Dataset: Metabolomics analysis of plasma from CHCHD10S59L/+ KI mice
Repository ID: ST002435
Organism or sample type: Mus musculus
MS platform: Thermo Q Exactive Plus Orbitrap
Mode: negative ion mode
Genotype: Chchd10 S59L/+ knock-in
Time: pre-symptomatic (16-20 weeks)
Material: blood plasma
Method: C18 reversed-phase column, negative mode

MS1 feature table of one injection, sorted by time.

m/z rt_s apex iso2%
277.160 486 2.1e5 -
444.201 487 3.0e5 -
351.921 487 1.7e5 -
226.069 487 6.3e5 -
269.961 487 3.9e5 -
443.161 487 1.8e5 -
231.077 487 6.1e5 -
215.001 487 2.9e5 -
218.997 487 7.4e5 -
457.177 487 3.6e5 -
165.055 487 1.9e5 -
213.001 488 3.8e5 -
388.952 488 2.5e5 -
174.828 488 1.8e5 -
132.044 488 2.6e5 -
446.995 488 6.3e5 9
79.956 488 6.0e5 -
347.978 488 4.4e5 -
341.961 488 4.8e5 -
194.045 489 5.1e5 -
190.051 490 1.8e5 -
249.088 490 7.8e5 -
215.092 490 2.5e5 -
409.948 490 1.7e5 -
119.034 490 3.7e5 -
210.994 490 3.6e5 -
79.956 491 5.5e5 -
361.118 491 1.8e5 -
114.933 492 5.2e5 -
319.113 492 2.2e5 -
269.115 492 1.8e5 -
230.997 492 3.6e5 -
177.956 492 2.4e5 -
287.125 492 3.5e5 -
216.124 493 1.0e6 -
339.166 493 3.3e5 -
255.088 494 6.0e5 -
118.926 494 2.8e5 -
273.092 494 2.1e5 -
387.167 494 1.2e6 5
173.925 494 2.0e5 -
228.124 495 3.6e5 -
261.008 495 3.2e5 -
118.926 495 3.0e5 -
228.033 495 1.7e5 -
102.956 495 7.2e5 -
114.933 495 5.1e5 -
248.961 495 4.3e5 -
164.926 495 3.9e5 -
104.953 495 2.3e5 -
119.049 495 2.1e5 -
84.989 495 1.9e5 -
157.050 495 1.7e5 -
163.039 496 7.4e5 -
295.130 496 4.3e5 -
146.960 496 4.0e5 -
214.108 497 5.7e5 -
238.075 497 2.3e5 -
174.055 497 4.5e5 -
361.106 497 2.8e5 -
146.960 498 4.2e5 -
257.151 498 9.8e5 -
456.272 498 3.8e5 -
258.135 498 1.9e5 -
188.035 499 2.9e5 -
144.045 500 2.2e5 -
217.108 501 1.8e5 -
309.108 502 3.2e5 8
198.113 502 4.6e5 -
118.926 502 3.0e5 -
130.086 502 2.1e5 -
363.120 502 6.3e5 -
240.085 502 2.3e5 -
333.183 503 2.8e5 -
228.124 503 1.8e5 -
165.055 503 4.5e5 -
144.923 503 1.1e6 -
239.093 503 2.8e5 -
118.926 503 2.7e5 -
185.081 503 2.2e5 -
129.055 504 6.6e5 -
431.193 504 5.0e5 -
171.066 504 2.1e5 -
118.926 505 2.8e5 -
233.043 505 2.8e5 -
315.048 506 1.1e6 11
351.070 506 7.9e5 -
119.049 506 2.9e5 -
118.926 506 2.8e5 -
163.039 506 7.7e5 -
138.019 507 7.7e5 -
215.092 507 3.9e5 -
118.926 508 3.2e5 -
158.978 508 3.4e5 -
201.113 509 1.7e5 -
227.129 509 4.1e5 -
203.092 510 5.9e5 -
215.103 510 2.8e5 -
237.086 510 1.8e5 -
144.922 510 1.0e6 -
